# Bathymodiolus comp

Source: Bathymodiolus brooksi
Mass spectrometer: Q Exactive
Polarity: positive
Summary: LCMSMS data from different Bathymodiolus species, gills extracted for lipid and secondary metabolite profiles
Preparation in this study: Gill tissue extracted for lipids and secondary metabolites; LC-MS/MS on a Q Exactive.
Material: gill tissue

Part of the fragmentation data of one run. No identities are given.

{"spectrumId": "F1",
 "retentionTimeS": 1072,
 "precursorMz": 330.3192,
 "data": [[330.3178, 2], [302.8669, 4], [270.2699, 2], [269.2666, 60], [268.2633, 100], [258.8771, 3], [98.9846, 16]]}

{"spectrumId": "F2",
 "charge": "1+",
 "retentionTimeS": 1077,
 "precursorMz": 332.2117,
 "data": [[332.2122, 100], [304.8643, 31], [303.8671, 14], [286.8537, 11], [285.8574, 3], [271.2724, 8], [270.2696, 87], [269.2663, 24], [268.2630, 10], [260.8746, 31], [259.8771, 11], [258.8767, 3], [242.8637, 4], [228.0664, 5], [210.0562, 7], [176.9889, 4], [98.9845, 47], [91.0547, 3]]}

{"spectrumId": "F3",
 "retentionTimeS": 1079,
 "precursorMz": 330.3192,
 "data": [[330.3169, 2], [302.8670, 4], [270.2696, 3], [269.2666, 61], [268.2633, 100], [258.8770, 4], [98.9846, 17]]}

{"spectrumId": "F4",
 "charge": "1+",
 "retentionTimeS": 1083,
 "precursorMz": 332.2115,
 "data": [[332.2123, 100], [304.8645, 34], [303.8677, 12], [286.8541, 9], [285.8566, 3], [271.2718, 8], [270.2698, 84], [269.2665, 23], [268.2636, 8], [260.8746, 29], [259.8776, 9], [258.8771, 3], [242.8642, 4], [240.2690, 3], [228.0663, 4], [210.0562, 7], [176.9884, 5], [98.9845, 43]]}

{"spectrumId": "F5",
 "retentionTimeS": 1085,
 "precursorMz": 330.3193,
 "data": [[330.3175, 2], [302.8669, 4], [270.2695, 2], [269.2665, 58], [268.2633, 100], [258.8770, 4], [98.9845, 15]]}

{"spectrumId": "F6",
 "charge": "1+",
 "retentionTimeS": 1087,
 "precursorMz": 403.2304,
 "data": [[403.2295, 100], [359.1379, 5], [345.1896, 3], [341.1835, 3], [331.2086, 4], [323.1728, 4], [313.1973, 3], [298.8712, 2], [284.2668, 18], [283.2631, 68], [229.1046, 3], [185.0807, 9], [157.0133, 5], [129.0183, 9], [111.1172, 1], [89.0602, 2], [57.0707, 3]]}

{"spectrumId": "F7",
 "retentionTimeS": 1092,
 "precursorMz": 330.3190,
 "data": [[330.3175, 2], [302.8668, 4], [270.2699, 3], [269.2665, 60], [268.2632, 100], [258.8770, 4], [98.9845, 15]]}

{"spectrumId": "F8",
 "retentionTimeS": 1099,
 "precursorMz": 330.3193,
 "data": [[302.8667, 4], [270.2696, 2], [269.2665, 54], [268.2632, 100], [258.8770, 3], [98.9845, 14]]}

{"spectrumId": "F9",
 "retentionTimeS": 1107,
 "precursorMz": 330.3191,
 "data": [[330.3184, 2], [302.8672, 4], [270.2697, 2], [269.2666, 59], [268.2634, 100], [258.8771, 3], [98.9845, 15]]}

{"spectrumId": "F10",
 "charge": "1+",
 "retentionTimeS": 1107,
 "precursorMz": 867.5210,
 "data": [[867.5216, 100], [736.4838, 1], [735.4779, 8], [734.4627, 1], [560.2523, 2], [559.2515, 16], [520.3171, 1], [503.5531, 1], [427.2089, 1], [116.0030, 1], [104.1073, 3]]}

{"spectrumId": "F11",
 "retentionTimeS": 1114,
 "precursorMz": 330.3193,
 "data": [[330.3178, 2], [302.8670, 5], [270.2693, 4], [269.2666, 70], [268.2633, 100], [258.8771, 4], [98.9846, 19]]}

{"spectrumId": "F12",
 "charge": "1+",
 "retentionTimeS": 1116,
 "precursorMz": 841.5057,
 "data": [[841.5059, 100], [709.4581, 11], [559.9999, 2], [429.7924, 2], [350.7324, 3], [294.3222, 2], [256.0094, 2], [218.1499, 2], [178.0188, 2], [104.1074, 9]]}

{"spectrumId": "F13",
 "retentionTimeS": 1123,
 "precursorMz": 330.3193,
 "data": [[330.3180, 2], [302.8663, 5], [270.2699, 3], [269.2665, 59], [268.2632, 100], [258.8771, 3], [98.9845, 15], [74.0606, 3]]}

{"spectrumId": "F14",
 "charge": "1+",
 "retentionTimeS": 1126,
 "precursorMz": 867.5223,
 "data": [[867.5211, 100], [828.1940, 2], [735.4718, 11], [559.2520, 17], [504.9724, 2], [498.8361, 2], [455.9685, 2], [280.0116, 1], [277.1107, 2], [104.1075, 7], [94.0331, 2], [66.8892, 9]]}

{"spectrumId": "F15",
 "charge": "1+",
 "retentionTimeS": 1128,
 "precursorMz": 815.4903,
 "data": [[815.4901, 100], [683.4471, 4], [603.1766, 2], [549.8592, 3], [543.8641, 3], [441.2959, 2], [348.3702, 2], [345.7364, 3], [309.9889, 2], [255.7303, 2], [104.1073, 10], [67.0967, 2]]}

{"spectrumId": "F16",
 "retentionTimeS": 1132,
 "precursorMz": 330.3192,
 "data": [[330.3178, 2], [302.8668, 5], [270.2700, 3], [269.2666, 58], [268.2633, 100], [258.8772, 4], [98.9846, 15]]}

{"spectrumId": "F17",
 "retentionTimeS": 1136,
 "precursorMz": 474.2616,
 "data": [[432.2241, 6], [431.2185, 48], [413.2087, 4], [333.2414, 16], [312.2631, 7], [311.2589, 100], [219.2138, 2], [195.0038, 4], [175.1489, 3], [164.0089, 51], [145.9984, 5], [135.1177, 3], [121.1022, 4], [120.9668, 70], [95.0864, 5], [83.0864, 4], [81.0706, 5], [67.0551, 3]]}

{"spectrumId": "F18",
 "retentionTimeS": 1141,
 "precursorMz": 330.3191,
 "data": [[302.8669, 4], [270.2697, 3], [269.2665, 57], [268.2633, 100], [258.8773, 3], [98.9845, 16]]}

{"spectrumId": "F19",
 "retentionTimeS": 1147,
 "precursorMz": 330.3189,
 "data": [[330.3176, 2], [302.8669, 5], [270.2694, 3], [269.2665, 58], [268.2632, 100], [258.8772, 3], [98.9846, 16]]}

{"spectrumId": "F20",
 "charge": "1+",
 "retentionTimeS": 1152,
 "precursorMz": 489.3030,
 "data": [[489.2996, 100], [468.9434, 1], [447.1828, 14], [443.8011, 1], [429.1675, 1], [410.2330, 1], [409.2288, 11], [400.4280, 1], [362.7794, 1], [336.8018, 1], [311.2536, 1], [286.1892, 1], [251.0243, 1], [239.2962, 1], [178.2296, 1], [177.0322, 5], [89.0601, 2]]}

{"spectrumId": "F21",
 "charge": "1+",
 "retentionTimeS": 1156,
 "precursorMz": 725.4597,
 "data": [[725.4609, 18], [698.4696, 18], [697.4657, 69], [682.4521, 5], [640.4299, 8], [594.3312, 4], [585.4276, 37], [583.4142, 4], [558.3990, 7], [557.3943, 100], [412.3236, 4], [331.9967, 4], [180.0878, 5], [155.8383, 4], [89.8951, 4], [79.9440, 4], [62.0011, 4]]}

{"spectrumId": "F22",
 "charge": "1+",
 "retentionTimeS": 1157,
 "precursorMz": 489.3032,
 "data": [[489.2994, 100], [465.1956, 1], [447.1827, 18], [434.1645, 1], [429.1697, 2], [410.2331, 1], [409.2280, 9], [383.2090, 1], [365.2039, 1], [362.7789, 2], [264.0396, 1], [177.1274, 1], [177.0320, 4], [174.1568, 1], [156.9598, 1], [121.1005, 1], [73.0258, 1], [59.0496, 2]]}

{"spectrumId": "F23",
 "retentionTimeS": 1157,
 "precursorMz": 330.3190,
 "data": [[330.3172, 2], [302.8668, 5], [270.2698, 2], [269.2665, 57], [268.2633, 100], [258.8772, 3], [98.9845, 16]]}

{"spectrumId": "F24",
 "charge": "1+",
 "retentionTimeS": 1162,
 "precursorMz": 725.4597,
 "data": [[725.4688, 5], [698.4651, 16], [697.4634, 91], [640.4296, 13], [612.4369, 4], [595.3500, 5], [585.4273, 39], [567.8628, 3], [558.4007, 13], [557.3946, 100], [413.7905, 3], [169.0720, 4], [153.0525, 4], [81.9754, 3]]}

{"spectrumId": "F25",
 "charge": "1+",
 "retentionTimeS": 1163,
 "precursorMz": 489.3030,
 "data": [[489.2980, 100], [447.1824, 29], [429.1706, 2], [410.2322, 2], [409.2280, 16], [383.2138, 1], [362.7832, 1], [177.0330, 4], [89.0600, 2], [69.0704, 1], [59.0497, 1], [57.0707, 1]]}

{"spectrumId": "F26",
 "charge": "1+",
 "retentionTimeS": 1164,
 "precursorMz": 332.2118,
 "data": [[332.2122, 100], [322.8391, 2], [304.8644, 32], [303.8676, 11], [286.8537, 9], [285.8569, 3], [271.2726, 8], [270.2697, 84], [269.2666, 25], [268.2632, 10], [260.8746, 25], [259.8780, 9], [258.8774, 3], [242.8639, 5], [228.0668, 2], [210.0564, 7], [176.9890, 4], [98.9845, 44]]}

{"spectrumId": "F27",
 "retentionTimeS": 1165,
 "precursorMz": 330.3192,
 "data": [[330.3184, 2], [302.8670, 4], [270.2700, 2], [269.2667, 55], [268.2634, 100], [258.8771, 3], [98.9845, 14]]}

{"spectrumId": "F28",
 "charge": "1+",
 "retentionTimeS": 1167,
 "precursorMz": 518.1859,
 "data": [[475.1443, 39], [474.1476, 10], [473.1284, 12], [457.1338, 38], [456.1369, 9], [455.1179, 24], [401.1082, 13], [321.1407, 8], [303.1302, 22], [299.0622, 10], [281.9721, 49], [243.9566, 8], [225.9461, 100], [224.9485, 16], [223.9472, 17], [222.9350, 33], [184.0733, 45], [104.1074, 33]]}

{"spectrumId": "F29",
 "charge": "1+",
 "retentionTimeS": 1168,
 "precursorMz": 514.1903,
 "data": [[471.1457, 38], [469.1326, 13], [454.1412, 4], [453.1363, 35], [451.1217, 22], [415.1238, 5], [397.1114, 13], [317.1443, 7], [299.1343, 19], [277.9763, 53], [259.9653, 5], [239.9608, 8], [235.2054, 4], [234.9336, 4], [221.9502, 100], [218.9393, 32], [217.1944, 4], [203.9398, 4]]}

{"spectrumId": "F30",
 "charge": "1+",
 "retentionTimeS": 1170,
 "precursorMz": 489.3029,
 "data": [[489.2989, 100], [447.1819, 25], [447.1248, 1], [439.3003, 1], [429.1690, 4], [410.2288, 4], [409.2285, 26], [409.1771, 1], [383.2107, 3], [362.7817, 1], [339.1903, 1], [336.7991, 1], [252.8990, 1], [210.9670, 1], [177.0325, 2], [133.0856, 1], [81.0702, 1], [59.0496, 2]]}

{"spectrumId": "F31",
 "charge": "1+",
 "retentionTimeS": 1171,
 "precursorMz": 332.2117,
 "data": [[332.2123, 100], [304.8646, 31], [303.8672, 10], [302.8662, 2], [286.8544, 9], [285.8575, 3], [271.2721, 8], [270.2698, 77], [269.2667, 23], [268.2634, 9], [260.8747, 27], [259.8780, 8], [258.8765, 3], [242.8636, 4], [228.0669, 4], [210.0564, 5], [176.9889, 4], [98.9846, 43]]}

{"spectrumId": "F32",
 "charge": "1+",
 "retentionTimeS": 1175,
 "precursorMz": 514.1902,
 "data": [[472.1497, 4], [471.1457, 36], [469.1330, 14], [454.1387, 4], [453.1363, 34], [451.1225, 23], [415.1246, 6], [397.1119, 13], [317.1451, 7], [299.1346, 20], [277.9764, 56], [259.9657, 6], [239.9610, 8], [235.2056, 6], [234.9343, 5], [221.9503, 100], [218.9393, 34], [203.9397, 4]]}

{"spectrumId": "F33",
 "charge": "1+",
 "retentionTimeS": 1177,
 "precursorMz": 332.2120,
 "data": [[332.2123, 100], [304.8645, 30], [303.8672, 10], [286.8546, 8], [285.8571, 3], [271.2730, 8], [270.2698, 85], [269.2667, 23], [268.2635, 11], [260.8746, 27], [259.8777, 9], [258.8774, 3], [242.8639, 4], [240.2689, 3], [228.0670, 4], [210.0564, 6], [176.9885, 4], [98.9846, 43]]}

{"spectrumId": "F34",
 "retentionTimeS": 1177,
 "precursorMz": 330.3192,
 "data": [[330.3179, 2], [302.8668, 4], [270.2697, 2], [269.2666, 57], [268.2633, 100], [258.8770, 3], [98.9846, 15]]}

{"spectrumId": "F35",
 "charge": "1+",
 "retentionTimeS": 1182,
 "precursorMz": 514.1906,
 "data": [[472.1486, 4], [471.1458, 33], [469.1330, 12], [454.1421, 4], [453.1366, 37], [451.1219, 22], [415.1237, 7], [397.1115, 13], [395.0956, 3], [317.1450, 7], [299.1347, 21], [277.9765, 53], [259.9654, 6], [239.9607, 9], [235.2058, 5], [221.9504, 100], [218.9396, 28], [203.9399, 5]]}

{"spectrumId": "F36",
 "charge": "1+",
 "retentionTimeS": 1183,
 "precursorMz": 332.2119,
 "data": [[332.2124, 100], [304.8646, 31], [303.8675, 13], [302.8660, 3], [286.8537, 10], [285.8568, 3], [271.2730, 8], [270.2699, 78], [269.2667, 23], [268.2637, 9], [260.8748, 32], [259.8775, 9], [258.8769, 4], [242.8639, 4], [228.0670, 3], [210.0557, 5], [176.9886, 4], [98.9846, 38]]}

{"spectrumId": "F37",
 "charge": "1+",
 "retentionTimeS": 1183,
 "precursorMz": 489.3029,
 "data": [[489.2990, 100], [465.1899, 2], [447.1816, 28], [429.1673, 4], [410.2316, 9], [409.2288, 52], [383.2128, 7], [365.1984, 5], [339.1842, 2], [213.0100, 6], [186.9930, 4], [177.0315, 3], [89.0601, 3], [81.0700, 1], [59.0497, 1]]}

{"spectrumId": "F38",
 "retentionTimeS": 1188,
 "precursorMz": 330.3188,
 "data": [[330.3184, 3], [302.8664, 5], [270.2696, 3], [269.2665, 72], [268.2632, 100], [258.8769, 4], [98.9845, 20]]}

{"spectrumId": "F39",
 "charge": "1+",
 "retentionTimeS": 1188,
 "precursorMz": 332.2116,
 "data": [[332.2123, 100], [304.8643, 31], [303.8674, 12], [302.8668, 3], [286.8541, 10], [285.8581, 2], [271.2728, 8], [270.2697, 81], [269.2667, 23], [268.2632, 9], [260.8747, 26], [259.8775, 9], [258.8777, 3], [242.8631, 3], [228.0675, 3], [210.0563, 6], [176.9889, 5], [98.9845, 46]]}

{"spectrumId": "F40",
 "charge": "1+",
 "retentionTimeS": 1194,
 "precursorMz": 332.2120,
 "data": [[332.2122, 100], [304.8645, 31], [303.8683, 11], [286.8542, 8], [285.8568, 4], [271.2726, 8], [270.2697, 80], [269.2668, 25], [268.2635, 9], [260.8746, 29], [259.8781, 8], [258.8773, 4], [242.8636, 5], [240.2683, 2], [228.0671, 3], [210.0560, 6], [176.9889, 4], [98.9846, 48]]}

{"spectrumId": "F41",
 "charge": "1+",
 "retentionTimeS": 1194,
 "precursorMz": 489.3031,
 "data": [[489.2985, 100], [447.1817, 26], [429.1659, 4], [410.2331, 10], [409.2291, 84], [383.2136, 11], [365.2021, 8], [362.7791, 2], [339.1861, 3], [222.9332, 2], [213.0098, 6], [186.9930, 4], [89.0598, 2]]}

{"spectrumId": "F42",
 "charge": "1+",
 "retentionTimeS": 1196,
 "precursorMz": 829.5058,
 "data": [[829.5070, 100], [697.4665, 9], [368.2283, 1], [250.2052, 1], [206.1036, 30], [204.0882, 2], [126.1140, 1], [81.9946, 1], [70.9205, 1], [68.8857, 1]]}

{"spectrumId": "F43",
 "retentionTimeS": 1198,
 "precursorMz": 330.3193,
 "data": [[330.3185, 2], [302.8669, 5], [270.2700, 2], [269.2665, 59], [268.2632, 100], [258.8771, 3], [98.9845, 14]]}

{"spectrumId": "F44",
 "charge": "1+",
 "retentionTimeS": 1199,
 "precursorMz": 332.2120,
 "data": [[332.2123, 100], [304.8646, 33], [303.8674, 13], [302.8659, 3], [286.8538, 10], [285.8569, 3], [271.2728, 8], [270.2698, 84], [269.2667, 24], [268.2630, 10], [260.8748, 29], [259.8776, 9], [258.8768, 3], [242.8640, 5], [228.0672, 4], [210.0558, 6], [176.9890, 4], [98.9846, 41]]}

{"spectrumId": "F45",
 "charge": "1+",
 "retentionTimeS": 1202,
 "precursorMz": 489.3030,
 "data": [[489.2999, 100], [465.1892, 2], [447.1820, 31], [429.1677, 4], [410.2337, 11], [409.2292, 73], [383.2128, 11], [365.2021, 9], [362.7806, 2], [339.1853, 3], [252.9002, 2], [213.0097, 9], [186.9934, 4], [177.0322, 4], [89.0603, 2]]}

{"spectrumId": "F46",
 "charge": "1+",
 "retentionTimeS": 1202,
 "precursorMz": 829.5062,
 "data": [[829.5059, 100], [697.4650, 9], [207.1073, 3], [206.1036, 56], [204.0891, 8], [161.0250, 2], [150.8563, 2], [133.8688, 2], [101.0604, 2], [92.9481, 2], [63.0133, 2]]}

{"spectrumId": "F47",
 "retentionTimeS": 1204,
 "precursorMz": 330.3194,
 "data": [[330.3183, 2], [302.8668, 5], [270.2699, 2], [269.2666, 64], [268.2633, 100], [258.8767, 5], [98.9846, 17]]}

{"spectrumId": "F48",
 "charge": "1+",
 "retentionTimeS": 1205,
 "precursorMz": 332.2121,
 "data": [[332.2125, 100], [304.8647, 33], [303.8675, 10], [286.8546, 10], [285.8576, 3], [271.2726, 9], [270.2699, 78], [269.2668, 24], [268.2639, 9], [260.8748, 24], [259.8782, 9], [258.8764, 3], [242.8643, 4], [240.2683, 2], [228.0666, 3], [210.0560, 6], [176.9893, 5], [98.9846, 51]]}

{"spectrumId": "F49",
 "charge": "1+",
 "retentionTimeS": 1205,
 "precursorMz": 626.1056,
 "data": [[626.1044, 34], [582.1144, 72], [581.1116, 25], [580.0986, 100], [578.3580, 8], [523.0779, 23], [521.0617, 33], [475.1438, 10], [473.1440, 23], [471.1481, 25], [462.2837, 25], [457.1353, 11], [379.9079, 10], [301.1404, 10], [297.2416, 12], [277.9774, 9], [66.9849, 16], [66.9812, 25]]}

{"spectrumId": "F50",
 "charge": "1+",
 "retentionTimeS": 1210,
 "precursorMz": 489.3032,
 "data": [[489.2986, 100], [447.1822, 20], [429.1690, 2], [410.2332, 12], [409.2288, 77], [383.2135, 13], [365.2034, 7], [362.7767, 3], [339.1836, 3], [213.0096, 8], [186.9933, 4], [89.0599, 2]]}

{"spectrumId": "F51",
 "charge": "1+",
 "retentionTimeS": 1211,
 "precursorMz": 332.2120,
 "data": [[332.2123, 100], [304.8646, 36], [303.8670, 12], [302.8669, 2], [286.8537, 10], [285.8554, 4], [271.2726, 6], [270.2698, 78], [269.2666, 21], [268.2637, 9], [260.8749, 30], [259.8772, 10], [258.8761, 4], [242.8638, 5], [228.0667, 3], [210.0562, 5], [176.9889, 4], [98.9845, 43]]}

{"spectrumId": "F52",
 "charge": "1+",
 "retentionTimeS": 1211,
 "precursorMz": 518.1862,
 "data": [[475.1444, 34], [474.1499, 10], [473.1277, 12], [457.1346, 37], [456.1354, 10], [455.1190, 22], [401.1083, 14], [303.1305, 25], [299.0615, 15], [281.9724, 53], [280.9744, 10], [243.9566, 10], [225.9460, 100], [224.9486, 18], [223.9473, 19], [222.9352, 32], [184.0733, 34], [104.1073, 16]]}

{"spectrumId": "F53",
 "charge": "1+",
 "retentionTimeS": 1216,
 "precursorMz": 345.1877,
 "data": [[345.1882, 100], [287.1459, 5], [285.2617, 6], [284.2582, 87], [283.2456, 9], [273.1677, 5], [272.8737, 2], [266.2474, 10], [255.1564, 7], [229.1048, 2], [95.0857, 2], [81.0702, 3]]}

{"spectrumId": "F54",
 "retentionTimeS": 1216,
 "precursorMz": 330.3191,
 "data": [[330.3179, 2], [302.8667, 5], [270.2694, 3], [269.2666, 57], [268.2633, 100], [258.8772, 4], [98.9846, 15]]}

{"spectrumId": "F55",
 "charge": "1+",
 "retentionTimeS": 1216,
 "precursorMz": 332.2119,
 "data": [[332.2125, 100], [304.8645, 35], [303.8672, 12], [302.8672, 2], [286.8539, 12], [285.8558, 4], [271.2726, 7], [270.2699, 84], [269.2668, 23], [268.2635, 10], [260.8748, 30], [259.8771, 9], [258.8762, 2], [242.8628, 4], [228.0665, 2], [210.0562, 5], [176.9884, 3], [98.9846, 45]]}

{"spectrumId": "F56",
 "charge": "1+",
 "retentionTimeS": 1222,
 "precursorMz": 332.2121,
 "data": [[332.2124, 100], [304.8645, 36], [303.8678, 12], [302.8674, 3], [286.8542, 11], [285.8560, 3], [271.2729, 8], [270.2697, 85], [269.2668, 24], [268.2636, 10], [260.8747, 29], [259.8778, 10], [258.8773, 4], [242.8639, 4], [228.0668, 3], [210.0551, 4], [176.9892, 4], [98.9845, 48]]}

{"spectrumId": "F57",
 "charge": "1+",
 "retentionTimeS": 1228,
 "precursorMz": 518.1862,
 "data": [[475.1438, 27], [473.1302, 9], [457.1339, 43], [456.1378, 9], [455.1188, 24], [419.1193, 8], [401.1072, 16], [303.1302, 26], [299.0617, 19], [281.9722, 59], [280.9745, 9], [243.9568, 11], [225.9460, 100], [224.9481, 19], [223.9474, 19], [222.9352, 33], [184.0733, 42], [104.1072, 18]]}

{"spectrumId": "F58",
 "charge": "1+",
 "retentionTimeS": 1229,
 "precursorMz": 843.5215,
 "data": [[843.5214, 100], [798.1670, 1], [712.4875, 1], [711.4746, 7], [650.1298, 1], [559.2514, 14], [466.9369, 1], [427.2088, 1], [390.2882, 1], [133.8832, 1], [77.9066, 1], [66.9988, 4]]}

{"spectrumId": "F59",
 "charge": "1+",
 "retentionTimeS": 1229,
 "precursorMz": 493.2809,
 "data": [[414.3264, 12], [414.2285, 2], [413.3233, 100], [413.2347, 14], [387.2101, 2], [184.0733, 28], [104.1073, 17], [67.0769, 3]]}

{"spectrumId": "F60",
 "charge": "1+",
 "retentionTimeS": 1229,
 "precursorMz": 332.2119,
 "data": [[332.2124, 100], [304.8645, 34], [303.8672, 13], [286.8540, 10], [285.8565, 4], [271.2724, 6], [270.2698, 74], [269.2666, 21], [268.2632, 9], [260.8747, 29], [259.8778, 9], [258.8775, 3], [242.8638, 4], [228.0668, 3], [210.0562, 6], [176.9887, 3], [98.9846, 40], [91.0546, 3]]}

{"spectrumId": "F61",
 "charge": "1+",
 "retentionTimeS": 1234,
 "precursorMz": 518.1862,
 "data": [[475.1445, 31], [473.1284, 11], [457.1342, 44], [456.1376, 12], [455.1176, 21], [401.1084, 17], [303.1302, 25], [302.1349, 7], [299.0616, 20], [281.9722, 52], [280.9751, 10], [243.9563, 9], [225.9460, 100], [224.9481, 17], [223.9473, 19], [222.9352, 28], [184.0733, 38], [104.1074, 16]]}

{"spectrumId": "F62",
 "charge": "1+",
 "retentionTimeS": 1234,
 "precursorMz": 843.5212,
 "data": [[843.5205, 100], [711.4785, 6], [560.2572, 1], [559.2502, 12], [391.8860, 1], [258.1112, 1], [203.1505, 1], [185.9338, 1], [140.0501, 1], [128.8762, 1]]}

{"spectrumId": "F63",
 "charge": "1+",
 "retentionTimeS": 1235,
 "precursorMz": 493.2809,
 "data": [[414.3261, 12], [413.3231, 100], [413.2270, 7], [184.0732, 22], [104.1073, 13]]}

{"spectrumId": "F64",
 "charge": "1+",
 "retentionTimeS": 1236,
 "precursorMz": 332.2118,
 "data": [[332.2122, 100], [313.3290, 3], [304.8645, 42], [303.8674, 14], [302.8685, 3], [286.8541, 11], [285.8567, 3], [271.2727, 8], [270.2697, 73], [269.2667, 21], [268.2632, 10], [260.8747, 34], [259.8773, 11], [258.8773, 3], [242.8643, 4], [210.0562, 6], [176.9895, 3], [98.9845, 36]]}

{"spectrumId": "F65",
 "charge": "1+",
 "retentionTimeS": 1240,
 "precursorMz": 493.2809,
 "data": [[414.3268, 13], [413.3234, 100], [413.2260, 8], [184.0733, 20], [104.1073, 10]]}

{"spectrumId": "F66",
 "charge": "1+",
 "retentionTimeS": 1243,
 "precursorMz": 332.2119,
 "data": [[332.2122, 100], [304.8646, 39], [303.8670, 15], [286.8540, 11], [285.8557, 4], [271.2727, 7], [270.2697, 81], [269.2667, 22], [268.2634, 9], [260.8748, 35], [259.8774, 10], [258.8771, 4], [242.8641, 5], [228.0663, 3], [210.0560, 6], [176.9891, 5], [150.0918, 3], [98.9846, 44]]}

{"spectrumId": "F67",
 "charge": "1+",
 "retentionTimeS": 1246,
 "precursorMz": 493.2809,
 "data": [[414.3273, 14], [413.3234, 100], [413.2268, 9], [184.0733, 19], [104.1073, 10]]}

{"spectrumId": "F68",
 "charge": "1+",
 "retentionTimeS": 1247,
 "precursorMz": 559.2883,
 "data": [[559.2895, 100], [552.9274, 2], [485.7018, 2], [459.2597, 2], [439.3409, 3], [411.2278, 6], [266.9785, 1], [117.0913, 13], [89.0603, 1], [81.0707, 2], [71.0705, 1], [59.0500, 51], [57.0343, 2]]}

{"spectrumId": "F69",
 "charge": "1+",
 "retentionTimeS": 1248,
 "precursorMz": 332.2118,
 "data": [[332.2124, 100], [304.8645, 35], [303.8671, 11], [302.8666, 2], [286.8539, 11], [285.8581, 3], [271.2726, 9], [270.2697, 84], [269.2666, 22], [268.2632, 10], [260.8747, 30], [259.8779, 9], [258.8771, 3], [242.8635, 5], [228.0664, 3], [210.0563, 5], [176.9893, 5], [98.9846, 48]]}

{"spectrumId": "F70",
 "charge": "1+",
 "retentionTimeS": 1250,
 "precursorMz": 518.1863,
 "data": [[475.1445, 27], [474.1466, 6], [473.1318, 9], [457.1341, 47], [456.1352, 9], [455.1185, 21], [401.1075, 11], [303.1301, 23], [299.0615, 20], [281.9724, 47], [243.9574, 8], [225.9461, 100], [224.9484, 18], [223.9476, 16], [222.9353, 22], [184.0732, 36], [167.0554, 10], [104.1074, 17]]}

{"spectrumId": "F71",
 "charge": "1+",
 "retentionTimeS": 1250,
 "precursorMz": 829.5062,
 "data": [[829.5063, 100], [712.6977, 1], [697.4592, 5], [656.9748, 1], [479.7327, 1], [209.1735, 1], [206.1038, 20], [204.0884, 6], [203.0088, 2], [113.9438, 1], [107.0725, 1], [90.9768, 1]]}

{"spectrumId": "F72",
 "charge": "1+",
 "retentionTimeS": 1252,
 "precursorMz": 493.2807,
 "data": [[414.3269, 12], [413.3234, 100], [413.2270, 10], [184.0733, 14], [104.1073, 8]]}

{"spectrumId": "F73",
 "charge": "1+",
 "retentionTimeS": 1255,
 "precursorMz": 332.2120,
 "data": [[332.2123, 100], [304.8643, 40], [303.8670, 13], [302.8671, 2], [286.8538, 11], [285.8573, 4], [271.2729, 7], [270.2696, 72], [269.2665, 21], [268.2630, 9], [260.8746, 32], [259.8771, 10], [258.8768, 3], [242.8640, 4], [228.0667, 3], [210.0568, 4], [176.9891, 5], [98.9845, 42]]}

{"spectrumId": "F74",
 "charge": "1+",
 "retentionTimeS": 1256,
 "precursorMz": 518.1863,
 "data": [[475.1445, 31], [473.1325, 10], [457.1335, 40], [456.1362, 13], [455.1175, 21], [401.1076, 17], [303.1307, 24], [299.0621, 24], [281.9725, 50], [280.9756, 9], [243.9562, 10], [225.9461, 100], [224.9483, 16], [223.9474, 16], [222.9353, 27], [184.0732, 47], [104.1074, 16], [66.8884, 14]]}
